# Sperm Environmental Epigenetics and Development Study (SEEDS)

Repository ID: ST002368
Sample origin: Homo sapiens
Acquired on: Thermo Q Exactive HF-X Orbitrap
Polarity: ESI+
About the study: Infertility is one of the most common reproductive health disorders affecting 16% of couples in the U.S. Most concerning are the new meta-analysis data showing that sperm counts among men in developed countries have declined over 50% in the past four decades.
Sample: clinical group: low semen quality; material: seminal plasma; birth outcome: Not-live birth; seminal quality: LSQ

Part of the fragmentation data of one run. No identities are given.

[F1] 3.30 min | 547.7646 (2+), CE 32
83.061, 80
84.044, 348
84.081, 130
101.071, 244
110.072, 81
112.088, 67
115.087, 59
129.066, 62
129.102, 214
136.076, 247
154.098, 62
181.061, 151
198.086, 121
199.072, 60
218.153, 70
226.082, 203
227.066, 172
241.078, 66
244.092, 144
342.228, 53
355.126, 132
417.711, 153
426.220, 74
431.271, 197
494.235, 59
503.242, 52
503.734, 57
530.247, 73
530.742, 51
538.761, 619
539.255, 978
539.753, 333
547.764, 999
594.337, 226
723.380, 114
851.441, 102

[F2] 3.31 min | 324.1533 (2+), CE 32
70.029, 227
70.065, 154
72.081, 148
84.045, 892
84.081, 260
85.048, 122
88.039, 999
102.055, 220
112.087, 117
115.088, 111
127.088, 115
129.102, 276
130.050, 119
133.061, 395
136.076, 971
137.079, 319
187.108, 676
216.141, 236
216.641, 184
217.143, 140
247.107, 120
291.810, 250
292.137, 280
297.813, 579
298.167, 246
298.673, 250
311.815, 111
353.689, 183
354.189, 372
359.183, 120
418.215, 150
418.713, 336
419.219, 118
431.274, 120
432.276, 152
433.193, 354

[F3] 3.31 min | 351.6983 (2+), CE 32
70.065, 83
84.045, 223
86.096, 89
102.055, 107
112.087, 71
115.086, 49
166.114, 67
167.083, 19
175.119, 52
195.076, 21
213.086, 19
222.656, 80
230.635, 51
241.082, 28
256.627, 30
271.178, 18
272.172, 18
277.638, 19
286.151, 106
286.644, 74
287.179, 107
287.679, 23
288.203, 33
290.163, 23
295.157, 439
295.657, 81
304.163, 23
313.168, 87
314.191, 21
334.179, 18
342.693, 96
343.187, 103
351.698, 999
427.279, 23

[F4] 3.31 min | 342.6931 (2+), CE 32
70.065, 96
71.049, 21
84.044, 191
86.096, 112
102.055, 25
112.087, 78
115.086, 41
129.066, 21
166.114, 45
167.080, 23
175.118, 39
195.078, 28
213.086, 22
222.655, 66
241.081, 33
247.622, 19
256.627, 28
277.144, 22
277.641, 29
286.151, 464
286.650, 143
288.205, 35
290.167, 33
298.186, 21
313.169, 107
313.670, 39
334.182, 22
342.693, 999
397.181, 20
414.209, 23

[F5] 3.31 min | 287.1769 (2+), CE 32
70.065, 125
71.049, 28
84.044, 129
86.097, 141
102.055, 61
112.087, 66
115.087, 52
154.061, 48
166.113, 60
175.119, 93
181.097, 30
192.106, 41
193.132, 26
209.092, 49
213.116, 32
221.630, 98
222.124, 65
222.658, 80
225.645, 67
230.635, 653
231.136, 111
248.648, 87
269.124, 36
272.171, 27
278.172, 67
278.666, 75
287.177, 999

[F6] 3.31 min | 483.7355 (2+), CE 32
70.029, 35
70.065, 46
84.045, 117
84.081, 93
88.039, 209
112.087, 44
115.050, 37
115.087, 44
129.067, 54
129.102, 126
133.061, 455
136.076, 242
172.108, 33
181.060, 41
197.103, 51
209.056, 50
218.151, 42
226.082, 56
227.066, 115
244.093, 253
373.133, 58
417.217, 72
417.709, 145
418.211, 48
426.221, 79
431.275, 132
444.223, 52
448.225, 33
466.223, 36
474.730, 44
475.227, 60
483.736, 999
594.336, 187
595.347, 43
723.379, 176
724.379, 61

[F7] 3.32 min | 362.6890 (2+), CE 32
70.066, 62
84.045, 46
84.080, 32
102.054, 26
110.071, 37
112.087, 51
115.087, 63
120.081, 135
129.102, 45
136.076, 72
154.084, 24
175.119, 49
247.108, 30
254.159, 22
271.182, 19
288.202, 27
297.142, 160
297.640, 40
298.168, 36
306.147, 85
344.679, 22
353.190, 94
353.684, 154
354.180, 97
362.690, 999
415.197, 35
431.276, 29
444.309, 20
471.223, 34
529.277, 72
571.292, 104
572.293, 31
684.370, 22
685.370, 33
702.387, 104
703.399, 42

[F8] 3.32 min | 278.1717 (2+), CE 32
70.065, 214
71.049, 22
84.044, 119
86.097, 131
112.087, 137
115.087, 60
129.066, 28
154.061, 61
169.104, 22
175.119, 42
181.097, 34
192.105, 38
198.627, 80
209.092, 57
212.624, 31
213.120, 24
221.630, 539
222.131, 110
225.645, 105
248.648, 123
249.147, 27
263.649, 120
268.139, 41
269.658, 32
278.172, 999
285.165, 25
288.203, 52
407.217, 27
415.214, 38
425.224, 26
538.316, 32

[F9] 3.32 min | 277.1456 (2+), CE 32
70.065, 857
84.044, 249
99.092, 45
112.087, 562
115.087, 113
143.110, 67
157.109, 103
195.077, 53
213.087, 45
233.624, 101
241.082, 67
254.636, 57
263.148, 999
263.649, 234
277.145, 606
397.182, 48
414.209, 405
415.212, 70

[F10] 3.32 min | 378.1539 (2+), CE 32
70.065, 669
84.045, 107
86.096, 249
87.080, 114
112.087, 863
113.095, 148
170.071, 172
183.125, 143
184.070, 154
185.104, 110
201.045, 122
205.590, 126
228.054, 113
239.594, 198
261.582, 140
262.603, 255
274.090, 145
276.623, 132
283.097, 162
290.109, 212
290.610, 236
304.107, 302
305.133, 266
313.114, 402
318.126, 122
325.627, 559
326.122, 190
327.126, 364
334.632, 405
339.643, 135
360.645, 201
361.140, 153
369.149, 449
369.652, 999
378.155, 598
468.126, 176

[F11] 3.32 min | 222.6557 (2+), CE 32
60.056, 75
70.065, 220
84.044, 691
86.096, 186
112.087, 109
115.087, 45
154.061, 41
166.114, 422
166.615, 59
175.119, 83
193.131, 148
198.628, 79
207.032, 336
209.012, 96
209.090, 46
222.656, 243
225.043, 999
225.646, 71
227.023, 68
248.649, 72
272.172, 40
278.172, 219
278.674, 46
288.202, 82

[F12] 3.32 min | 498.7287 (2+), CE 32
84.044, 210
84.081, 150
86.097, 646
87.055, 172
88.039, 398
101.071, 118
110.071, 940
129.102, 208
132.076, 63
141.102, 119
155.118, 175
156.077, 368
183.113, 265
187.144, 239
195.088, 69
200.139, 999
201.141, 63
211.108, 81
226.082, 86
228.134, 292
243.109, 74
249.098, 101
267.109, 99
395.173, 79
444.454, 63
444.715, 68
446.696, 59
498.733, 106
527.217, 110
592.270, 100
592.597, 89
638.257, 97
655.268, 86
769.320, 332
770.318, 105
892.391, 76

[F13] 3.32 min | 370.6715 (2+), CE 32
70.065, 83
84.044, 47
84.081, 55
86.097, 108
110.071, 169
112.087, 85
112.111, 33
129.102, 118
129.138, 39
219.591, 29
223.108, 32
240.137, 44
241.628, 32
242.186, 59
266.114, 39
275.108, 49
275.599, 45
284.113, 37
288.629, 33
296.121, 33
296.607, 52
297.149, 140
297.642, 76
305.122, 128
305.622, 39
306.152, 113
314.138, 32
344.144, 33
344.639, 33
352.661, 41
353.154, 122
353.649, 69
361.667, 153
362.160, 260
362.661, 60
370.671, 999

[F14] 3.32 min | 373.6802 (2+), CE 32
70.065, 96
84.044, 86
84.081, 48
86.096, 64
102.054, 36
110.072, 49
112.087, 72
129.102, 70
133.061, 58
229.589, 31
230.619, 111
244.092, 62
276.149, 32
278.091, 45
284.135, 66
285.106, 42
293.169, 87
298.129, 42
299.106, 47
308.126, 79
309.159, 41
323.632, 33
332.642, 58
340.674, 29
341.650, 49
354.672, 82
355.164, 31
355.651, 31
363.678, 470
364.179, 131
364.671, 116
365.172, 104
373.680, 999
551.249, 48
593.283, 60
724.361, 64

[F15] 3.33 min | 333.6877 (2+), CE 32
70.065, 98
71.049, 29
84.044, 337
86.096, 146
110.071, 36
112.087, 66
115.086, 33
129.066, 40
132.102, 26
171.076, 33
175.119, 28
189.086, 38
209.091, 34
217.082, 102
221.631, 46
233.118, 33
247.621, 49
251.113, 21
254.149, 23
259.627, 25
268.634, 45
277.146, 462
277.215, 21
277.643, 152
278.173, 64
281.159, 44
288.206, 47
298.190, 22
298.677, 22
304.163, 191
304.663, 57
312.677, 52
313.169, 78
325.177, 64
333.687, 999
425.226, 33

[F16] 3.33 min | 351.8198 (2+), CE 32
70.065, 289
71.049, 83
84.044, 631
86.097, 237
102.055, 324
112.087, 190
115.087, 104
132.102, 51
166.114, 190
175.119, 163
193.133, 48
195.076, 83
209.091, 46
222.654, 252
230.634, 134
241.082, 58
256.627, 62
277.640, 67
286.150, 216
286.643, 223
287.181, 203
287.678, 88
288.203, 95
290.166, 83
295.157, 999
295.658, 259
298.189, 47
313.169, 185
313.671, 77
314.196, 53
334.179, 54
342.692, 227
343.189, 218
343.688, 51
427.274, 64
556.311, 48

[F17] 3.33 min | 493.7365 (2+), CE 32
84.044, 80
110.072, 66
287.178, 64
295.157, 204
295.656, 46
320.068, 137
342.692, 61
343.188, 51
347.033, 40
351.698, 999
352.200, 309
373.258, 101
449.108, 96

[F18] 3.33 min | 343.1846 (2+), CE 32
60.056, 42
70.065, 156
71.049, 54
84.045, 410
86.096, 258
102.055, 63
112.087, 160
115.087, 106
132.101, 47
166.114, 91
167.082, 52
175.119, 78
195.075, 71
213.086, 42
222.655, 132
241.082, 78
247.619, 41
256.628, 69
263.145, 40
268.631, 41
286.151, 999
286.649, 373
287.149, 64
288.204, 72
290.165, 77
298.184, 44
304.162, 49
313.169, 284
313.669, 113
334.180, 50
397.175, 42
414.211, 51
427.274, 40

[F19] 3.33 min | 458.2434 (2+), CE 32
70.065, 737
77.553, 57
84.045, 407
84.081, 68
86.096, 183
101.071, 443
102.054, 70
110.071, 999
129.103, 63
130.050, 251
136.076, 132
147.077, 299
148.059, 102
155.082, 152
156.077, 234
157.077, 61
183.077, 159
195.078, 63
241.082, 190
258.108, 121
259.092, 222
276.122, 60
284.133, 162
310.139, 81
311.134, 459
335.666, 100
376.154, 72
395.199, 80
423.713, 173
424.208, 90
433.140, 91
452.219, 133
458.243, 633
464.265, 77
477.122, 121
590.284, 65

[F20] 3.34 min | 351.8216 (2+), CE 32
70.065, 215
71.049, 51
84.044, 546
86.096, 201
102.055, 295
112.087, 163
113.071, 42
115.086, 104
132.102, 42
166.114, 192
167.082, 48
175.119, 122
195.077, 41
213.088, 57
222.656, 217
230.635, 150
241.081, 73
256.625, 65
271.178, 44
272.168, 41
277.638, 42
286.151, 245
286.646, 195
287.180, 225
287.679, 88
288.201, 66
295.156, 999
295.658, 255
304.167, 45
313.169, 210
313.667, 65
334.181, 49
342.693, 259
343.189, 231
343.687, 80
427.277, 76

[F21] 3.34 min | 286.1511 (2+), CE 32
70.065, 323
84.044, 309
84.080, 29
86.096, 70
102.055, 71
112.087, 200
115.087, 99
116.070, 45
153.041, 71
154.040, 62
158.092, 31
165.621, 32
166.114, 157
175.119, 143
181.097, 43
192.107, 30
195.076, 37
209.090, 53
221.630, 75
222.124, 31
222.655, 42
227.103, 47
230.635, 333
241.085, 37
247.622, 55
248.648, 40
256.136, 84
256.628, 124
269.125, 78
272.159, 78
277.145, 40
277.639, 47
278.171, 35
286.151, 999
415.193, 37
432.220, 31

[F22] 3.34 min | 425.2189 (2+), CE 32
60.045, 96
70.065, 201
74.060, 137
84.045, 345
84.081, 198
86.096, 489
88.040, 213
88.076, 77
101.071, 83
106.050, 228
110.072, 267
112.087, 177
115.086, 128
124.040, 70
129.067, 85
129.102, 290
136.076, 250
137.079, 70
141.066, 87
143.118, 999
144.121, 64
159.077, 205
171.113, 257
175.119, 86
182.081, 74
187.072, 63
207.098, 92
209.093, 99
216.135, 103
364.208, 66
407.209, 77
408.197, 94
416.210, 124
503.566, 65
661.319, 63
679.326, 162

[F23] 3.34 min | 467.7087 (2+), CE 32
70.066, 157
72.081, 221
74.061, 177
84.044, 403
84.081, 401
87.056, 102
88.039, 87
101.071, 132
102.056, 255
110.072, 334
118.051, 281
129.102, 999
130.050, 154
147.077, 127
156.081, 97
183.079, 246
184.061, 135
201.089, 162
226.120, 105
229.083, 191
239.151, 208
240.136, 270
247.093, 725
262.138, 443
269.163, 146
272.125, 124
275.090, 335
337.158, 132
355.166, 105
372.175, 115
373.176, 221
380.148, 161
390.191, 176
459.197, 103
660.323, 90
661.316, 345

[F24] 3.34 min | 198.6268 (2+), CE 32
52.401, 51
55.934, 58
64.534, 50
70.065, 676
72.938, 52
74.096, 443
84.044, 881
85.173, 56
96.044, 70
100.075, 182
112.088, 447
115.087, 89
119.998, 48
120.081, 751
138.064, 56
152.107, 638
153.068, 69
153.106, 111
156.065, 194
166.086, 195
167.082, 100
168.974, 154
170.915, 66
171.088, 999
181.095, 104
184.969, 448
195.076, 121
240.144, 63
268.138, 65
269.125, 92
285.165, 52

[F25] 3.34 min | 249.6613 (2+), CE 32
56.965, 102
120.079, 67
176.038, 90
204.034, 189
222.044, 999
232.070, 75
240.054, 304

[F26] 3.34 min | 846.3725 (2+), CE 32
129.102, 24
136.074, 8
141.067, 8
159.076, 32
182.082, 12
187.072, 16
211.571, 11
211.612, 9
216.097, 9
253.091, 33
268.176, 10
292.126, 16
293.115, 13
333.080, 9
525.208, 18
553.198, 11
638.805, 65
639.312, 24
668.226, 21
683.291, 11
691.789, 12
700.290, 10
755.824, 21
756.323, 14
764.836, 12
788.865, 27
789.356, 15
837.377, 34
837.866, 56
838.343, 18
846.362, 999
896.468, 13
1024.509, 23
1139.567, 24
1167.481, 8
1276.576, 8

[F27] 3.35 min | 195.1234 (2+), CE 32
50.652, 53
69.070, 72
72.938, 63
84.044, 418
84.081, 312
86.096, 644
98.652, 56
105.935, 203
125.070, 131
129.102, 999
135.081, 232
149.962, 197
163.117, 129
222.126, 113
240.135, 213
246.523, 63
333.110, 59

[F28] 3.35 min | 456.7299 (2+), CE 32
70.065, 57
74.060, 91
84.044, 197
84.081, 68
86.096, 114
110.072, 705
112.087, 63
120.081, 347
126.055, 215
129.101, 55
156.078, 644
166.086, 87
203.104, 135
208.967, 58
220.586, 67
230.617, 131
269.084, 70
299.105, 116
315.920, 54
341.682, 59
350.657, 56
355.646, 119
364.647, 149
365.154, 100
373.657, 77
374.665, 112
447.724, 90
456.730, 999
546.586, 98
729.383, 88
757.380, 96

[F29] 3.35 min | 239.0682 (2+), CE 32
70.065, 99
84.044, 122
84.081, 54
107.049, 199
110.071, 54
120.081, 300
136.076, 71
194.047, 259
203.053, 301
216.558, 999
217.058, 184
225.051, 51
225.563, 115
235.123, 53

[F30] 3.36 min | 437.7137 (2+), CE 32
63.621, 105
70.065, 858
84.045, 498
84.081, 434
86.097, 203
101.071, 273
106.692, 134
110.072, 533
120.082, 193
129.067, 164
129.102, 310
130.051, 762
134.061, 133
136.076, 644
139.245, 117
143.006, 134
147.054, 135
147.076, 830
162.055, 338
187.144, 999
215.141, 139
251.102, 149
265.120, 525
276.144, 153
289.591, 118
380.147, 246
420.205, 216
511.906, 326
512.241, 324
